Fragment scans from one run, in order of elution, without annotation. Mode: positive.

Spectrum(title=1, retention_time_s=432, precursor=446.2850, x=np.array([446.284, 443.329, 128.953]), ab=np.array([100, 10, 8]))

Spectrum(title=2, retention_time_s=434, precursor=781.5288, x=np.array([781.529, 226.951, 200.952]), ab=np.array([100, 3, 2]))

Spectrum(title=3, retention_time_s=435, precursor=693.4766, x=np.array([693.476, 158.963, 226.950, 216.922, 200.951]), ab=np.array([100, 1, 1, 1, 1]))

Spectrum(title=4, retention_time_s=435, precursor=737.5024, x=np.array([737.502, 694.414, 200.950, 694.070, 735.439, 264.929]), ab=np.array([100, 11, 11, 8, 7, 6]))

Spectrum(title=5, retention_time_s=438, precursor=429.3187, x=np.array([429.320, 311.296, 312.299, 158.965, 90.978, 83.087]), ab=np.array([100, 24, 5, 1, 1, 1]))

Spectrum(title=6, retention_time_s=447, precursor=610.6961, x=np.array([610.696, 200.953, 607.380, 607.892, 133.086, 566.668, 307.262, 226.954, 577.356, 216.921]), ab=np.array([100, 32, 23, 12, 11, 11, 9, 8, 6, 6]))

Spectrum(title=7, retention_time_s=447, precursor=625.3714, x=np.array([622.029, 623.031, 540.006, 477.990, 558.019, 625.373, 393.970, 541.010, 475.995, 455.988, 413.976, 331.954, 415.974, 351.961]), ab=np.array([100, 26, 11, 4, 4, 3, 2, 2, 2, 2, 2, 2, 2, 1]))

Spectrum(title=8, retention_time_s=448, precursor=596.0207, x=np.array([596.019, 200.952, 307.262, 563.355, 592.861, 481.267, 308.273, 190.924, 558.853]), ab=np.array([100, 18, 9, 8, 5, 5, 5, 4, 4]))

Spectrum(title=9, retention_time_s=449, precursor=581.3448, x=np.array([581.345, 501.388, 302.248, 537.321]), ab=np.array([100, 8, 6, 5]))

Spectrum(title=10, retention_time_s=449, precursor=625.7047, x=np.array([622.029, 623.032, 540.005, 624.033, 541.009, 625.706, 477.989, 558.018, 393.974, 413.980, 475.995, 455.987, 331.953, 478.991]), ab=np.array([100, 99, 20, 17, 9, 8, 7, 6, 5, 5, 4, 3, 3, 3]))

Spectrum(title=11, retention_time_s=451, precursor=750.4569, x=np.array([750.455, 307.267, 226.950, 216.922, 684.411, 684.921, 90.976, 685.415, 309.276, 177.109, 200.951, 87.045, 265.165]), ab=np.array([100, 6, 4, 2, 2, 1, 1, 1, 1, 1, 1, 1, 1]))

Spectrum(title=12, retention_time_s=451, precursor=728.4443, x=np.array([728.441, 307.263, 133.085, 89.061, 226.950, 200.946, 90.979, 308.269]), ab=np.array([100, 6, 2, 2, 1, 1, 1, 1]))

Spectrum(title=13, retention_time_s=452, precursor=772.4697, x=np.array([772.467, 706.426, 226.950, 706.925, 90.977, 307.267, 707.429, 255.237, 754.114, 158.962, 133.086, 368.891]), ab=np.array([100, 5, 5, 5, 4, 4, 3, 2, 2, 1, 1, 1]))

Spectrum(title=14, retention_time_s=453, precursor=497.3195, x=np.array([497.320, 226.952, 158.964, 90.977]), ab=np.array([100, 10, 9, 8]))

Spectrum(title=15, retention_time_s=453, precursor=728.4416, x=np.array([728.442, 307.264, 158.961, 662.405, 200.953, 255.234, 226.952, 564.299, 89.060, 725.420]), ab=np.array([100, 4, 2, 2, 2, 2, 2, 2, 1, 1]))

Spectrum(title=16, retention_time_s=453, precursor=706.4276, x=np.array([706.427, 507.269, 307.266, 226.953, 128.953, 644.013, 640.905, 133.089, 158.964]), ab=np.array([100, 4, 4, 3, 3, 3, 2, 2, 2]))

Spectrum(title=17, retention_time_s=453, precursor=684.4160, x=np.array([684.417, 307.264, 507.271, 226.949, 216.922]), ab=np.array([100, 5, 5, 2, 2]))

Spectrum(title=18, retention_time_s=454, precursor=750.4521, x=np.array([750.458, 684.413, 507.269, 226.953, 684.912, 508.280, 140.068, 216.922, 520.111, 137.132, 685.417, 307.261]), ab=np.array([100, 12, 12, 12, 9, 8, 8, 7, 5, 4, 4, 4]))

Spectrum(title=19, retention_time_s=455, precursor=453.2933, x=np.array([453.292, 103.075, 80.947, 407.233]), ab=np.array([100, 4, 3, 2]))

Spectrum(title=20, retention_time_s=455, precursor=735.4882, x=np.array([735.488, 226.951, 706.428, 706.932, 208.892, 200.955, 732.496, 507.273, 206.895]), ab=np.array([100, 4, 3, 3, 2, 2, 2, 2, 1]))

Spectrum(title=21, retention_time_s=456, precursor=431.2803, x=np.array([431.278, 158.964, 311.295, 90.977, 226.952]), ab=np.array([100, 19, 14, 10, 10]))

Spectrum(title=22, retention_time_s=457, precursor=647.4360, x=np.array([647.434, 644.442, 618.391, 226.952, 645.446, 644.021, 419.225]), ab=np.array([100, 3, 1, 1, 1, 1, 1]))

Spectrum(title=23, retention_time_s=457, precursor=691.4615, x=np.array([691.461, 226.949, 216.921, 158.966, 218.928]), ab=np.array([100, 13, 8, 7, 4]))

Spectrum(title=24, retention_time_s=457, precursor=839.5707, x=np.array([839.570, 226.952, 430.917, 362.923, 200.954, 837.505]), ab=np.array([100, 3, 3, 2, 1, 1]))

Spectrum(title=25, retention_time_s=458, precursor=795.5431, x=np.array([795.544, 794.477, 794.980]), ab=np.array([100, 2, 1]))

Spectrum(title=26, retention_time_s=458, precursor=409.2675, x=np.array([409.272, 80.949]), ab=np.array([100, 67]))

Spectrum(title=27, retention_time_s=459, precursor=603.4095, x=np.array([603.408, 262.922, 574.361, 600.414]), ab=np.array([100, 11, 7, 7]))

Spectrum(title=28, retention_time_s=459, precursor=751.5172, x=np.array([751.518, 226.951]), ab=np.array([100, 1]))

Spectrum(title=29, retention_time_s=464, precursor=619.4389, x=np.array([619.439, 540.006, 477.988, 558.017, 393.971, 455.987, 475.992, 413.976, 331.954, 415.971, 351.961, 457.986, 541.010, 125.992]), ab=np.array([100, 18, 7, 6, 4, 4, 4, 3, 2, 2, 1, 1, 1, 1]))

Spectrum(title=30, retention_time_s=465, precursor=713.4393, x=np.array([713.437, 216.921, 519.256, 711.469, 710.110, 310.928]), ab=np.array([100, 7, 5, 5, 5, 5]))

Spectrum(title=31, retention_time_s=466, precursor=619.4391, x=np.array([619.440, 540.007, 477.989, 558.018, 475.991, 393.972, 455.987, 413.977, 415.973, 331.954, 541.011, 351.958, 289.944, 269.938]), ab=np.array([100, 39, 13, 10, 10, 9, 9, 6, 5, 5, 3, 3, 3, 3]))

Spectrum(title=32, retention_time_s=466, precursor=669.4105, x=np.array([669.410, 200.953, 307.263, 226.950, 216.924, 622.021, 262.925]), ab=np.array([100, 4, 2, 2, 1, 1, 1]))

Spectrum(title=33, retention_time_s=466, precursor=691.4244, x=np.array([691.422, 226.953, 158.962, 216.922, 352.898, 626.379]), ab=np.array([100, 21, 14, 13, 6, 5]))

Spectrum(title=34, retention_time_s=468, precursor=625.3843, x=np.array([622.028, 623.031, 625.383, 540.006, 477.990, 558.018, 393.972, 475.992, 455.988, 541.010, 331.954, 413.978, 415.972, 351.961]), ab=np.array([100, 26, 23, 13, 4, 4, 3, 3, 2, 2, 2, 2, 2, 1]))

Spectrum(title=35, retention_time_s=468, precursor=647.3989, x=np.array([647.398, 581.355, 644.012, 200.952, 128.957, 226.954, 533.128]), ab=np.array([100, 17, 5, 4, 4, 4, 3]))

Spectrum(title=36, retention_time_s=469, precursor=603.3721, x=np.array([603.371, 307.265, 200.950, 226.949, 582.020, 262.923, 81.071]), ab=np.array([100, 2, 1, 1, 1, 1, 1]))

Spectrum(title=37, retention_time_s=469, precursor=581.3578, x=np.array([581.359, 307.265, 95.086]), ab=np.array([100, 1, 1]))

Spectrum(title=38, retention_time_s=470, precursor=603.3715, x=np.array([603.370, 200.955, 128.953, 307.262, 64.981]), ab=np.array([100, 3, 2, 1, 1]))

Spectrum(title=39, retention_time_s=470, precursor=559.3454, x=np.array([559.345, 307.263, 226.950, 89.059]), ab=np.array([100, 2, 1, 1]))

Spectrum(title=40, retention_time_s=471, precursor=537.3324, x=np.array([537.331, 307.262, 200.952, 133.086, 95.085, 308.264]), ab=np.array([100, 2, 1, 1, 1, 1]))

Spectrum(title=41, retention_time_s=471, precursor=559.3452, x=np.array([559.345, 226.954, 307.262, 158.965, 200.953]), ab=np.array([100, 1, 1, 1, 1]))

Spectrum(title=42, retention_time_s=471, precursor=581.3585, x=np.array([581.356, 515.318, 128.954, 515.818, 200.951]), ab=np.array([100, 15, 7, 5, 4]))

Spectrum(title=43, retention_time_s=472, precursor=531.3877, x=np.array([531.387, 307.261, 200.950]), ab=np.array([100, 10, 6]))

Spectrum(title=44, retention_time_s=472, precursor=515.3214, x=np.array([515.318, 307.263, 89.061, 133.085, 81.068]), ab=np.array([100, 1, 1, 1, 1]))

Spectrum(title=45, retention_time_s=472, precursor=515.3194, x=np.array([515.319, 307.262, 133.086, 89.060]), ab=np.array([100, 1, 1, 1]))

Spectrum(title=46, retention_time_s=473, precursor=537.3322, x=np.array([537.332, 200.951, 216.921, 472.293]), ab=np.array([100, 9, 4, 3]))

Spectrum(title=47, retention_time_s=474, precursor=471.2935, x=np.array([471.291, 200.952]), ab=np.array([100, 5]))

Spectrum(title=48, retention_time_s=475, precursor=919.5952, x=np.array([919.596]), ab=np.array([100]))

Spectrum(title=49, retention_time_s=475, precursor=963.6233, x=np.array([963.622, 226.951, 831.550, 420.905, 961.598, 158.966, 200.953, 488.870, 216.925]), ab=np.array([100, 5, 3, 3, 2, 2, 2, 2, 2]))

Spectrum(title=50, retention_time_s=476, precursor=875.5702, x=np.array([875.570]), ab=np.array([100]))

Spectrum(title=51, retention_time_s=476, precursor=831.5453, x=np.array([831.544]), ab=np.array([100]))

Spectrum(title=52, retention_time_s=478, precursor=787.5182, x=np.array([787.519]), ab=np.array([100]))

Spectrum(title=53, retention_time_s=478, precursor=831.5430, x=np.array([831.544, 226.952, 218.922, 216.924, 158.965, 200.953, 828.011, 829.029]), ab=np.array([100, 3, 1, 1, 1, 1, 1, 1]))

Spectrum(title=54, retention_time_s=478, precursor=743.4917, x=np.array([743.493]), ab=np.array([100]))

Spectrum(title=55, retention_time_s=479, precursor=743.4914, x=np.array([743.492, 200.954]), ab=np.array([100, 1]))

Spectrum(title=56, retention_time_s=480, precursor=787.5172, x=np.array([787.518, 378.913, 200.952, 158.964, 310.932, 226.955]), ab=np.array([100, 4, 4, 4, 2, 2]))

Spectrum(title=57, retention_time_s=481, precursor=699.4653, x=np.array([699.466, 226.952]), ab=np.array([100, 1]))

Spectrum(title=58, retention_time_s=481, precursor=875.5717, x=np.array([875.570, 200.951, 226.951, 216.922, 410.851]), ab=np.array([100, 1, 1, 1, 1]))

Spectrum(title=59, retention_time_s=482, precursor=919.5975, x=np.array([919.592, 226.952, 158.966, 378.915, 200.952]), ab=np.array([100, 12, 8, 5, 3]))

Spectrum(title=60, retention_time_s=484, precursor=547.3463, x=np.array([547.344, 283.264, 307.267, 545.429, 90.977, 80.948, 226.953, 119.086]), ab=np.array([100, 4, 2, 1, 1, 1, 1, 1]))

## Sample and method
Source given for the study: Marine Sediment
Mass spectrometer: impact
Material: marine reef sediment
Method: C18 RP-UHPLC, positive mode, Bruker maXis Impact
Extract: 50% methanol
Study: SEED Sediment Samples Dec 2018
Repository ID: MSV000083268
